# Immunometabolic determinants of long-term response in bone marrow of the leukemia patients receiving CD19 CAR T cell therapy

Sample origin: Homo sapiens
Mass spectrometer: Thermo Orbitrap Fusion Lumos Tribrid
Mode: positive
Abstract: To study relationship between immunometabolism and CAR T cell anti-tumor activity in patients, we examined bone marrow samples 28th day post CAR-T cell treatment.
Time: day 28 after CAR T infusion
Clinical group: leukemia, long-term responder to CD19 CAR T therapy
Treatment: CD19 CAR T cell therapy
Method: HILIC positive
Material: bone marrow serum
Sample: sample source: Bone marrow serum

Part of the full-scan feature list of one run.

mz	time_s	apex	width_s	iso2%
221.137	216	1.5e5	26	-
114.091	216	1.0e6	5	-
178.290	216	5.9e5	2	-
198.185	216	2.5e5	32	-
680.480	216	1.7e5	4	-
227.184	216	1.7e5	42	-
160.060	216	1.6e5	38	-
175.087	217	2.4e5	38	-
294.134	217	1.3e6	48	12
148.097	217	4.0e5	39	-
258.206	217	3.3e5	42	-
424.342	217	2.0e5	31	-
353.324	217	1.6e5	6	-
228.196	218	1.1e6	44	-
280.137	218	5.3e5	44	-
211.993	218	2.7e5	35	-
292.118	218	2.6e5	33	-
264.181	218	1.9e5	10	-
311.186	218	1.8e5	21	-
526.431	218	1.6e5	18	-
114.091	218	1.1e6	10	-
114.066	218	7.0e5	6	-
279.142	218	4.7e5	37	-
222.113	218	3.9e5	43	-
244.191	219	6.8e5	38	-
124.087	220	1.9e6	13	-
111.055	220	5.5e5	16	-
338.158	220	3.3e5	38	-
128.071	220	2.7e5	43	-
146.060	220	2.5e5	20	-
121.065	220	4.1e5	41	-
165.066	220	1.6e5	8	-
468.389	220	1.5e5	13	-
146.980	221	6.6e5	124	-
271.014	221	3.0e5	21	-
280.154	222	3.7e5	45	-
301.090	222	2.4e5	36	-
281.139	222	2.0e5	37	-
489.987	222	1.9e5	6	-
178.123	222	1.6e5	27	-
178.291	223	4.2e5	3	-
264.176	223	4.1e5	41	-
191.082	223	2.3e5	34	-
267.142	223	2.2e5	41	-
413.217	223	1.7e5	38	-
175.050	223	1.7e5	23	-
229.004	223	1.1e6	38	-
268.998	223	5.0e5	8	-
209.154	223	4.6e5	39	-
742.537	223	3.5e5	15	-
95.085	223	3.0e5	39	-
336.326	223	2.4e5	46	-
210.009	223	2.2e5	25	-
462.203	223	2.1e5	31	-
502.293	223	1.6e5	24	-
97.076	224	8.1e5	18	-
91.054	224	4.1e5	41	-
517.330	224	2.3e5	6	-
242.212	224	2.0e5	37	-
234.149	224	1.8e5	50	-
288.254	224	1.5e6	47	-
111.055	224	6.3e5	5	-
171.149	224	5.4e5	247	-
177.066	224	4.7e5	31	-
207.124	224	2.5e5	20	-
465.286	224	2.3e5	33	-
173.133	224	2.2e5	27	-
379.175	224	2.1e5	10	-
168.983	224	2.1e5	17	-
286.098	224	2.0e5	24	-
491.283	224	1.7e5	29	-
149.096	225	1.5e6	57	-
178.287	225	5.3e5	3	-
139.050	225	3.6e5	17	-
362.157	225	3.2e5	48	-
265.157	225	2.8e5	5	-
109.065	225	2.1e5	37	-
264.138	225	1.6e5	4	-
678.507	225	1.6e5	9	-
128.107	225	4.4e5	42	-
550.628	225	1.6e5	9	-
266.166	226	8.4e5	52	-
99.055	226	5.8e5	44	-
264.146	226	3.6e5	21	-
147.080	226	3.4e5	46	-
135.044	226	2.1e5	36	-
247.088	226	2.0e5	41	-
332.149	226	1.9e5	22	-
191.143	226	1.8e5	7	-
490.280	227	4.6e5	46	-
663.454	227	4.5e5	56	-
264.143	227	4.2e5	31	-
246.207	227	3.1e5	12	-
172.133	227	2.3e5	41	-
214.144	227	2.1e5	13	-
578.254	227	2.0e5	29	-
81.070	227	1.9e5	37	-
111.055	227	7.9e5	4	-
248.128	227	3.4e5	33	-
250.144	227	1.6e5	37	-
129.066	228	1.2e6	11	-
354.337	228	2.3e5	31	-
228.020	228	4.6e5	38	-
480.308	228	1.6e5	29	-
253.021	229	4.9e5	40	-
136.062	229	3.1e5	20	-
250.025	229	3.0e5	32	-
109.101	229	2.4e5	25	-
270.243	229	1.6e5	35	-
114.091	230	1.0e6	4	-
350.158	230	3.8e5	41	-
289.257	230	3.1e5	34	-
537.191	230	2.2e5	19	-
330.264	230	2.0e5	17	-
148.112	230	1.6e5	33	-
219.057	230	4.7e5	36	-
129.066	231	1.2e6	3	-
464.283	231	6.6e5	39	-
165.983	231	1.6e5	17	-
115.069	231	7.1e5	5	-
400.342	231	4.1e5	48	-
478.293	231	1.7e5	32	-
219.174	231	1.7e5	30	-
257.113	232	1.4e6	21	-
86.060	232	6.6e5	24	-
380.168	232	5.2e5	57	-
718.537	232	2.5e5	13	-
480.345	232	2.1e5	34	-
534.257	232	2.0e5	12	-
125.071	232	9.7e5	64	-
262.144	232	5.9e5	41	-
268.999	232	2.5e5	4	-
396.347	232	1.6e5	33	-
111.055	234	8.8e5	3	-
716.522	234	4.2e5	18	-
226.180	234	1.2e6	39	-
285.094	234	9.6e5	48	-
194.118	234	8.8e5	73	-
169.097	234	4.1e5	33	-
249.160	234	3.3e5	46	-
177.139	234	3.0e5	42	-
258.117	234	2.1e5	14	-
214.987	234	1.9e5	26	-
294.206	234	1.7e5	41	-
129.066	235	1.2e6	3	-
338.342	235	2.4e5	27	-
403.136	235	1.7e5	34	-
115.063	236	8.1e5	4	-
136.048	236	4.3e5	4	-
158.118	236	2.5e5	20	-
717.525	236	1.8e5	12	-
124.087	236	1.9e6	7	-
166.072	236	1.9e5	17	-
676.547	236	1.7e5	25	-
86.060	237	6.5e5	6	-
431.068	237	1.6e5	32	-
177.091	238	2.8e5	36	-
506.275	238	1.6e5	40	-
519.326	238	1.6e5	31	-
232.998	238	2.9e5	57	-
114.061	239	6.9e5	3	-
264.143	239	3.1e5	13	-
264.146	240	2.4e5	2	-
558.236	240	1.5e5	11	-
114.056	241	3.1e5	10	-
125.090	241	1.7e5	45	-
680.480	242	1.7e5	9	-
268.998	242	1.6e5	6	-
86.060	242	6.7e5	6	-
84.081	242	1.7e5	41	-
136.048	243	1.8e6	6	-
291.045	244	2.8e5	21	-
407.192	244	1.7e5	25	-
114.091	245	3.5e5	11	-
114.079	245	2.8e5	7	-
97.076	246	6.6e5	3	-
114.059	246	6.5e5	11	-
213.991	246	4.6e5	26	-
264.146	246	2.1e5	4	-
227.138	246	1.6e5	3	-
178.288	246	7.7e5	4	-
114.057	246	6.6e5	3	-
283.026	246	4.8e5	28	-
452.394	246	1.7e5	5	-
86.060	247	7.4e5	7	-
124.087	247	1.7e6	4	-
200.997	248	1.6e5	53	-
217.015	249	2.2e5	29	-
391.198	249	1.8e5	22	-
113.035	249	1.7e5	27	-
246.206	249	1.5e5	13	-
116.073	250	3.4e5	18	-
541.128	250	2.7e5	24	-
499.385	251	3.2e5	32	-
268.998	251	1.9e5	5	-
349.032	251	1.7e5	13	-
181.053	251	4.0e5	21	-
178.288	252	7.7e5	4	-
172.133	252	1.7e5	12	-
277.155	252	1.7e5	8	-
